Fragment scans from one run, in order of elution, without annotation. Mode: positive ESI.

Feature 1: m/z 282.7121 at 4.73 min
95.059	9
100.111	16
112.086	19
114.091	100
115.094	6
120.080	13
128.106	19
142.086	32
191.085	6
192.093	6

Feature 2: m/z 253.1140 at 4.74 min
104.051	79
110.033	31
133.076	34
134.956	45
147.091	54
161.107	46
189.102	28
191.118	39
207.113	63
235.108	100

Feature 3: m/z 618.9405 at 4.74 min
145.096	46
173.092	47
185.163	20
187.108	51
268.166	47
286.174	19
561.582	20
561.917	21
612.944	26
618.948	100

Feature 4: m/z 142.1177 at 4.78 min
97.967	2
114.017	1
114.043	1
115.055	3
116.049	14
117.056	89
118.064	100
119.067	5
119.091	1
128.054	2

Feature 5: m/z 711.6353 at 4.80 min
159.076	61
187.072	74
187.107	61
215.140	35
288.120	93
366.199	45
401.204	34
705.301	58
705.640	34
711.638	100

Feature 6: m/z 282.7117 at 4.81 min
112.086	12
114.091	26
128.106	12
142.086	23
192.094	13
220.089	43
235.112	9
237.089	17
266.129	100
267.132	16

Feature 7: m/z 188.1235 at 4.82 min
115.054	70
117.057	29
118.064	100
128.049	31
132.101	47
137.105	48
142.064	32
143.071	49
145.076	53
146.059	60

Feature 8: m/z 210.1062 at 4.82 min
96.044	6
98.059	12
103.053	39
104.057	5
114.089	6
120.080	100
121.084	12
152.106	5
154.073	6
183.149	4

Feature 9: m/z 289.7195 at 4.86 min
100.111	100
101.114	8
112.086	26
114.090	27
128.106	100
142.086	24
156.101	49
227.176	24
239.187	8
244.213	13

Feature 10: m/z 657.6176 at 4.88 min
159.077	78
187.072	100
187.107	59
288.118	58
595.599	48
651.284	63
651.620	59
651.953	40
654.334	25
657.623	84

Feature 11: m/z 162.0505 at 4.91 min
95.059	62
112.087	14
116.049	100
117.056	23
118.064	43
120.081	10
137.024	27
138.026	12
143.060	10
144.044	44

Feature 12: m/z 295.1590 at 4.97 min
100.111	57
104.052	7
114.090	100
115.094	7
120.078	7
128.106	33
142.085	28
244.214	12
258.228	12
293.143	10

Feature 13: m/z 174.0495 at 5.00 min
101.000	32
104.049	41
115.052	26
117.057	43
118.064	83
128.051	96
129.045	26
130.064	26
132.044	100
146.059	34

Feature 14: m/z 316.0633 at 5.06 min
114.090	85
130.065	43
145.017	50
178.069	38
189.043	53
224.057	41
233.071	46
270.061	81
293.144	64
298.057	100

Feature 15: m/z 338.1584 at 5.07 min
101.041	53
127.057	34
130.065	28
130.085	40
145.075	28
146.060	17
161.046	64
173.071	45
189.040	100
272.114	21

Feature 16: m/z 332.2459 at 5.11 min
112.086	36
114.091	74
142.086	100
185.165	17
196.133	14
213.160	33
220.168	15
225.171	26
227.175	10
326.244	44

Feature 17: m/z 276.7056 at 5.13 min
128.107	14
192.094	39
197.128	13
203.088	14
205.102	15
220.088	100
235.111	12
256.132	11
263.177	9
274.099	8

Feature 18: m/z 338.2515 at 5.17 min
100.989	49
133.086	96
134.955	100
144.077	67
145.017	84
163.029	42
174.073	43
189.045	57
233.069	65
315.157	49

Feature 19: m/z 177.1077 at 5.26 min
103.053	22
104.050	4
105.033	3
115.055	2
116.004	2
117.058	3
118.065	2
128.049	3
130.065	100
131.068	11

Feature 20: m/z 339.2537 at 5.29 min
100.111	29
112.086	56
114.091	82
128.107	31
142.086	100
156.102	34
213.160	30
225.171	33
227.176	38
326.244	30

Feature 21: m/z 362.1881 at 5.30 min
133.086	3
144.076	5
166.090	3
177.111	2
188.102	2
212.118	2
359.084	1
359.183	11
359.684	5
362.191	100

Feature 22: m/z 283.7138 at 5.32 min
183.077	23
192.093	38
193.097	8
203.085	17
205.101	22
219.054	8
220.087	100
221.092	29
235.111	13
236.122	8

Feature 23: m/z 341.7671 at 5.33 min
100.111	58
112.086	50
114.091	81
128.106	36
142.086	100
156.101	30
213.160	24
225.171	31
227.175	42
340.259	42

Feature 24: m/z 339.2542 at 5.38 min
100.111	49
112.086	54
114.091	73
128.106	28
142.086	100
156.102	26
213.160	31
225.171	22
227.175	34
326.244	31

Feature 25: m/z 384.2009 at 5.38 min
133.086	6
136.974	2
144.076	6
166.091	4
177.112	2
188.103	2
381.196	7
381.698	4
382.192	1
384.205	100

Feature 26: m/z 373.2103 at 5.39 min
102.066	14
124.080	10
133.086	100
144.076	66
155.098	10
166.090	42
177.112	38
188.103	16
221.137	16
339.258	10

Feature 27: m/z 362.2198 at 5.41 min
102.066	59
111.072	8
124.080	35
131.070	4
133.086	100
134.089	4
146.093	10
155.099	17
177.112	25
221.138	4

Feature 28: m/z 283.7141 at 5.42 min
105.032	6
192.093	38
203.086	18
205.102	28
219.054	9
220.088	100
221.092	21
235.111	13
236.117	7
241.041	6

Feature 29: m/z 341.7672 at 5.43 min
100.111	37
112.086	48
114.090	76
128.106	22
142.086	100
156.101	27
213.160	28
227.175	22
326.244	36
340.260	21

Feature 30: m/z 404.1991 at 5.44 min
99.043	34
100.051	17
111.043	27
122.064	34
133.085	100
144.077	36
155.070	16
166.091	21
177.112	27
404.203	20

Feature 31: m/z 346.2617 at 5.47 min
100.111	100
112.086	37
114.091	22
128.106	73
142.086	35
156.102	59
185.165	12
225.171	25
227.176	20
340.260	29

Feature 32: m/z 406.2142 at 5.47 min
133.085	8
144.076	5
166.090	4
177.112	4
188.103	2
403.210	6
403.712	3
404.203	3
404.706	2
406.218	100

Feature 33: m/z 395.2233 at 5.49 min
102.067	11
124.080	10
133.085	100
144.044	35
144.076	67
155.099	11
166.090	46
177.113	44
188.103	22
221.138	16

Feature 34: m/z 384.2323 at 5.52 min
100.111	26
102.066	52
124.079	38
133.085	100
147.112	34
155.099	26
156.101	22
177.112	35
214.180	35
346.266	24

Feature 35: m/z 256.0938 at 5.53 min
101.948	61
110.057	45
110.071	92
123.091	61
130.067	42
134.957	56
152.106	42
165.140	58
194.116	100
210.092	40

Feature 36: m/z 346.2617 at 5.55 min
100.111	100
112.086	62
114.091	65
128.106	63
142.086	84
156.102	67
213.160	17
225.171	26
227.176	38
340.259	35

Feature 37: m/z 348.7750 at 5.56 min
100.111	100
112.086	54
114.091	63
128.106	60
142.086	77
156.102	60
213.160	16
225.171	21
227.176	37
340.260	32

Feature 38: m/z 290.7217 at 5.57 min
105.069	20
128.107	73
132.102	19
138.078	20
170.028	25
174.055	20
196.042	33
211.146	28
242.049	27
288.070	100

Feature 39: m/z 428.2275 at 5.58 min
133.085	5
144.076	4
166.090	3
177.112	2
188.103	2
210.117	1
425.223	5
425.724	2
426.218	2
428.231	100

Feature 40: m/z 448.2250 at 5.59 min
99.043	16
111.043	20
122.065	25
131.070	10
133.085	100
144.078	27
155.070	14
166.092	20
177.112	28
448.229	49

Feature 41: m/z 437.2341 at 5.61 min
124.080	24
133.086	100
144.076	44
166.089	27
177.111	42
287.139	49
346.262	22
424.150	19
435.222	60
435.723	29

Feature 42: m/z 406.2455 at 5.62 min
102.067	34
124.080	34
131.070	7
133.085	100
142.086	7
144.044	5
144.075	5
146.093	17
155.098	24
177.112	25

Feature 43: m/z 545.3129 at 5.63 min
111.044	15
133.086	100
151.096	14
175.096	14
177.113	51
239.150	22
243.121	13
283.175	16
371.228	13
545.317	28

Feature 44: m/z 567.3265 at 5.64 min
111.043	11
133.085	100
134.089	9
155.069	11
177.112	33
195.123	12
239.149	13
243.123	10
283.175	10
287.150	13

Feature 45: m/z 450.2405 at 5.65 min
133.085	6
144.076	5
166.090	3
177.112	2
188.103	2
210.116	2
439.253	2
447.236	3
448.231	3
450.244	100

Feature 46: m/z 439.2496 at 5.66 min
102.066	10
124.080	11
133.085	100
144.076	80
166.090	58
177.112	49
188.104	38
210.116	19
221.138	16
232.129	10

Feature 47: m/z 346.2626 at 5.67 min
100.111	100
112.086	57
114.090	54
128.106	53
142.086	72
156.101	54
210.149	20
227.175	41
239.187	27
340.260	39

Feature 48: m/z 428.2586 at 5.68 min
102.066	42
111.072	8
124.080	35
133.085	100
146.093	13
155.099	25
177.112	40
199.125	9
221.139	9
245.185	14

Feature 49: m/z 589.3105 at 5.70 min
131.069	8
133.085	100
155.070	12
177.112	37
195.123	12
239.149	11
243.123	9
283.175	10
287.148	10
589.314	50

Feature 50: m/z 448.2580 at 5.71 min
102.066	47
111.072	9
124.080	36
133.085	100
146.093	16
155.099	31
168.108	6
177.112	47
199.125	12
221.138	12

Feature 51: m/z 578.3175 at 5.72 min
131.070	23
133.085	100
177.111	24
243.122	44
309.180	34
393.214	26
437.233	27
574.309	31
574.808	61
578.323	58

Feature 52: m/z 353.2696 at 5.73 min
100.111	100
112.086	34
114.091	13
128.106	52
142.086	16
156.102	52
227.176	15
239.187	12
241.191	12
340.260	15

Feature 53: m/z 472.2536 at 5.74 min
133.086	5
144.077	4
166.090	4
177.112	3
188.104	3
210.115	2
461.267	3
469.247	3
470.242	3
472.257	100

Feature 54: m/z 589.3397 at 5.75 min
111.043	7
131.069	8
133.086	100
155.070	7
177.112	35
195.122	12
221.138	14
239.150	15
283.175	8
287.150	9

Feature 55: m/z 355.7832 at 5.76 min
100.111	100
112.086	35
114.091	16
128.106	55
142.086	22
156.102	58
227.176	18
239.187	16
340.260	19
354.275	18

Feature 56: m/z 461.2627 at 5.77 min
133.086	100
144.076	79
155.098	15
166.090	77
177.112	50
188.104	40
210.116	15
221.138	19
232.130	12
459.241	11

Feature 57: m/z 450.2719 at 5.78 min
133.085	15
173.129	100
174.132	57
201.124	67
202.127	54
245.186	78
246.189	98
247.191	18
315.211	28
446.305	14

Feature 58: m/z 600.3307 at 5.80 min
133.085	54
245.187	27
287.151	27
309.179	29
326.241	27
333.253	36
388.793	100
389.292	28
596.325	26
600.336	29

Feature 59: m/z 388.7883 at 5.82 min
112.086	37
114.090	43
142.086	100
213.160	27
220.168	35
225.171	28
276.710	42
326.244	69
333.252	34
340.260	20

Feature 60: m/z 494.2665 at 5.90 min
102.066	32
124.080	30
133.086	100
146.094	11
155.099	38
177.112	54
199.125	22
221.139	23
243.151	8
494.271	11

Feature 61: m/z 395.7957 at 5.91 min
100.111	84
112.086	56
114.091	49
142.086	100
156.101	45
225.171	43
227.176	44
283.718	53
326.244	54
340.260	94

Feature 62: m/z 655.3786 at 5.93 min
133.085	100
134.089	7
175.097	10
177.112	42
221.139	8
239.149	7
283.176	10
287.150	8
327.201	7
331.175	7

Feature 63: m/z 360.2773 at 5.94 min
100.111	100
112.086	26
128.106	50
156.101	47
199.181	8
224.165	12
227.176	7
239.187	14
241.191	16
354.276	18

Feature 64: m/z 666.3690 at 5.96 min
133.085	100
177.112	49
265.165	12
393.207	19
414.821	12
437.236	15
525.287	19
662.355	31
662.860	12
666.369	32

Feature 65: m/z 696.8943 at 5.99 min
131.069	8
133.085	100
177.112	40
221.138	9
239.149	8
243.123	6
283.175	8
287.149	6
327.201	8
371.228	6

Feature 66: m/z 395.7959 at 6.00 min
100.111	54
112.086	48
114.090	55
142.086	100
156.101	42
213.160	37
227.176	41
283.717	50
326.243	76
340.260	67

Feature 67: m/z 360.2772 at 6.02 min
100.111	100
112.086	21
128.106	42
156.102	50
199.181	10
224.165	9
227.176	9
239.186	16
241.191	17
354.275	16

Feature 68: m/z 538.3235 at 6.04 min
102.067	17
124.079	18
133.086	100
155.098	26
177.113	45
199.124	14
221.139	15
517.943	8
523.268	9
536.276	8

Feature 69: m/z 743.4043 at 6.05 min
131.070	6
133.085	67
134.088	5
177.112	25
221.139	6
732.411	4
732.915	4
740.397	4
740.915	4
743.403	100

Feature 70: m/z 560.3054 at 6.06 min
102.066	30
124.080	21
133.085	100
146.093	9
155.098	30
177.112	54
199.126	18
221.138	22
243.152	10
560.310	19

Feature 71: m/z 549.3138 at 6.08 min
133.085	31
144.076	6
166.090	8
177.112	14
525.288	7
545.285	12
545.623	19
545.955	8
547.293	100
547.627	83

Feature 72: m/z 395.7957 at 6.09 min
112.086	41
114.091	40
142.086	100
213.160	23
220.168	32
227.175	27
239.187	24
276.710	41
326.244	66
340.260	58

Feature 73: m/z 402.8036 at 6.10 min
100.111	100
112.086	33
128.106	21
142.086	36
156.101	37
225.171	23
227.176	33
290.725	31
340.259	38
347.267	27

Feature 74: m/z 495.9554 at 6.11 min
133.085	100
177.112	37
185.129	13
195.123	8
221.138	8
415.254	9
491.837	29
492.339	51
492.841	16
495.959	15

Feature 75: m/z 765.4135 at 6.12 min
113.059	7
131.070	7
133.085	92
134.089	6
175.096	6
177.112	37
221.138	8
327.200	6
762.934	6
765.416	100

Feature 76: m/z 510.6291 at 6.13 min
131.070	6
133.085	100
134.088	7
177.112	43
195.122	8
221.138	9
239.149	9
283.175	9
327.201	7
415.253	7

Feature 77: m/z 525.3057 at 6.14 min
113.058	7
131.070	7
133.085	100
177.112	38
221.138	9
239.149	8
283.176	6
327.200	6
415.255	7
525.306	16

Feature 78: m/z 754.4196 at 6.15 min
133.085	100
177.114	25
261.159	15
305.156	16
335.747	23
336.247	13
340.260	27
392.253	22
525.291	18
754.425	26

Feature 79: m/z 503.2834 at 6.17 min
133.085	100
177.113	44
295.165	20
331.174	19
406.297	25
499.887	29
500.596	29
500.886	19
501.263	21
501.587	26

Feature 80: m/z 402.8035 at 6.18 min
100.111	100
112.086	49
128.106	36
142.086	65
156.101	67
227.176	40
290.726	42
326.244	45
340.260	43
347.268	47

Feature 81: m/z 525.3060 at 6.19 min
133.085	100
177.112	42
221.138	11
239.149	10
283.176	8
371.227	8
402.807	16
403.309	8
459.280	8
525.309	16

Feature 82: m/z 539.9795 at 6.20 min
113.059	7
131.069	8
133.085	100
177.112	43
221.139	10
283.175	9
327.202	7
371.228	6
415.255	7
539.984	17

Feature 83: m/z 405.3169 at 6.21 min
100.111	100
112.086	51
114.090	38
142.086	83
156.101	53
227.176	44
283.718	31
326.244	40
340.260	42
347.268	43

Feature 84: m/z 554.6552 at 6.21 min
113.059	7
131.070	6
133.085	100
134.089	6
177.112	39
221.139	10
283.175	8
327.203	6
371.228	6
554.649	11

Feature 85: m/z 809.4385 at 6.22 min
131.070	7
133.085	100
134.088	9
175.096	6
177.112	45
221.139	14
265.165	6
419.228	6
806.959	6
809.442	66

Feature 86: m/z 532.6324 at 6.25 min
133.085	79
177.111	37
290.227	33
333.930	26
434.833	100
435.336	56
435.845	15
525.287	15
530.613	15
530.862	25

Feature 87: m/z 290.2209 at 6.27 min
95.084	20
109.100	17
129.101	100
130.086	13
147.113	18
257.197	30
266.203	32
275.207	25
276.209	17
290.225	33

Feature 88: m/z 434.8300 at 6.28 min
102.066	24
124.080	17
129.101	20
133.085	41
146.093	8
155.098	11
177.112	14
425.826	16
426.329	9
434.834	100

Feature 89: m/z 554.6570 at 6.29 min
131.069	9
133.085	100
134.089	8
175.096	8
177.112	44
221.138	13
239.149	10
283.176	11
327.202	8
554.662	13

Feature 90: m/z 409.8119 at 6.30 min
100.111	100
112.086	26
128.106	28
142.086	14
156.102	48
225.171	21
234.183	17
297.733	26
340.259	34
354.275	33

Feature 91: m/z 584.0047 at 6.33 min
95.048	6
131.069	8
133.085	100
134.089	7
175.096	7
177.112	44
221.139	12
239.149	9
327.202	7
584.008	12

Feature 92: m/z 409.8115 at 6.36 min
100.111	100
112.086	29
128.106	21
142.086	24
156.101	43
227.175	25
234.184	13
290.726	18
340.260	32
354.275	47

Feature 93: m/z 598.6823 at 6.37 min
131.070	7
133.085	100
155.099	7
175.096	8
177.112	51
221.138	17
283.176	8
327.201	7
371.227	6
598.683	9

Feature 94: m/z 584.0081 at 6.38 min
131.069	11
133.085	100
134.090	10
177.112	52
221.139	13
239.149	11
283.177	7
327.203	8
371.228	11
580.306	8

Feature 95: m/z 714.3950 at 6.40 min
102.066	11
124.081	13
133.085	69
144.077	8
155.098	13
177.112	35
199.125	18
221.138	22
711.917	8
714.400	100

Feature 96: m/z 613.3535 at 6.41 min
131.070	6
133.085	100
134.089	10
175.097	6
177.112	47
221.139	15
283.175	6
327.201	7
415.255	7
613.360	10

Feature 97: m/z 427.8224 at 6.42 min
100.112	77
112.087	26
114.091	41
118.067	42
129.102	73
142.087	39
147.112	37
156.102	33
377.186	28
427.825	100

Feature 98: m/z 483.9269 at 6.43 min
102.067	22
124.080	27
133.085	100
144.076	34
155.098	22
166.090	42
177.112	48
188.103	35
199.124	19
221.138	25

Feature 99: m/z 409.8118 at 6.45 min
100.111	100
112.086	45
128.107	38
142.086	48
156.101	68
227.176	35
239.187	35
290.726	46
340.259	48
354.275	59

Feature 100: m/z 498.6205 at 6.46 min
102.066	32
124.080	37
133.085	100
144.076	54
155.099	33
166.090	52
177.112	57
188.103	49
210.116	27
221.139	38

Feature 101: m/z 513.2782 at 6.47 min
102.067	7
124.080	8
133.085	26
144.076	13
166.090	19
177.112	14
188.103	14
210.116	7
511.276	9
513.282	100

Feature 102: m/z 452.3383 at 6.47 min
100.111	43
112.086	27
114.091	29
142.086	75
213.159	25
225.171	32
227.176	29
326.244	60
340.260	100
396.802	41

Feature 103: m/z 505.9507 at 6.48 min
102.066	43
124.080	39
133.085	100
146.093	20
155.099	49
177.112	68
199.126	30
221.138	31
243.151	15
265.164	11

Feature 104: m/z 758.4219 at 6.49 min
117.090	10
124.080	10
133.086	100
144.075	8
146.093	11
155.098	15
166.090	12
177.113	52
221.138	20
758.424	90

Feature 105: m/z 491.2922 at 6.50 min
102.066	25
124.080	40
133.085	100
146.094	12
155.098	37
177.112	58
199.125	30
221.138	32
243.151	22
360.154	8

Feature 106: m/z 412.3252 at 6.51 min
100.111	100
112.086	39
128.106	38
142.086	41
156.102	51
182.049	22
227.176	29
250.112	63
340.259	29
354.275	45

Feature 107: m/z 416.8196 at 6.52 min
100.111	100
112.086	20
128.106	26
156.101	47
224.164	11
241.191	11
297.733	15
340.259	17
354.274	15
361.283	13

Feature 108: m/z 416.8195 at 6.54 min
100.111	100
112.086	27
128.106	28
156.102	50
234.183	16
239.187	14
297.733	21
340.259	26
354.275	15
361.283	22

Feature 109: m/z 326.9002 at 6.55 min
129.101	61
147.113	24
152.945	24
156.080	25
185.165	100
210.055	21
213.160	93
246.076	27
306.150	45
311.141	23

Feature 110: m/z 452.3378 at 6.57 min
100.111	24
114.091	20
142.086	40
213.160	28
227.176	20
326.244	77
327.247	100
328.251	22
340.260	44
396.801	28

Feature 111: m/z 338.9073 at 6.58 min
129.102	40
298.201	15
306.225	19
312.229	82
313.206	25
316.229	48
316.898	16
322.232	100
322.900	20
328.236	46

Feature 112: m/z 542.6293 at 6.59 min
102.066	28
124.080	29
133.086	100
144.076	58
166.090	47
177.112	82
188.103	38
210.116	32
221.139	35
542.636	34

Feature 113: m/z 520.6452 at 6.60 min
133.085	26
435.843	38
474.847	25
489.851	73
490.354	53
507.861	39
508.365	29
516.868	100
517.370	80
517.872	44

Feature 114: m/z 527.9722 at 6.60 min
102.066	60
123.060	30
124.080	29
133.084	100
155.099	40
177.112	57
188.102	27
221.137	27
435.841	96
436.341	41

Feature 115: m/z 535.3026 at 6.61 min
102.066	26
124.080	37
133.085	100
146.093	32
155.099	53
177.112	84
199.125	33
221.138	41
243.152	25
435.840	37

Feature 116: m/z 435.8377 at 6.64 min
129.102	18
130.085	4
147.113	5
257.197	8
275.208	4
312.290	5
403.303	3
426.837	15
427.337	9
435.841	100

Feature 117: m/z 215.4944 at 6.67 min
95.084	6
101.106	12
107.084	7
129.102	100
130.086	17
130.104	11
135.116	5
147.112	14
156.137	4
212.148	4

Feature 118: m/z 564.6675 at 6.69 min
102.067	27
124.080	26
133.085	100
146.093	22
155.099	27
177.112	60
199.125	21
221.139	26
243.152	23
428.833	29

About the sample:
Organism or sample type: Photorhabdus or Xenorhabdus
Instrument: impact
Preparation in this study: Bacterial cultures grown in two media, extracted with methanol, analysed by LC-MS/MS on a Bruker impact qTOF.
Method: Bruker impact qTOF LC-MS/MS
Material: bacterial culture extract
Extract: methanol
Study: PhotoXeno Thai screen
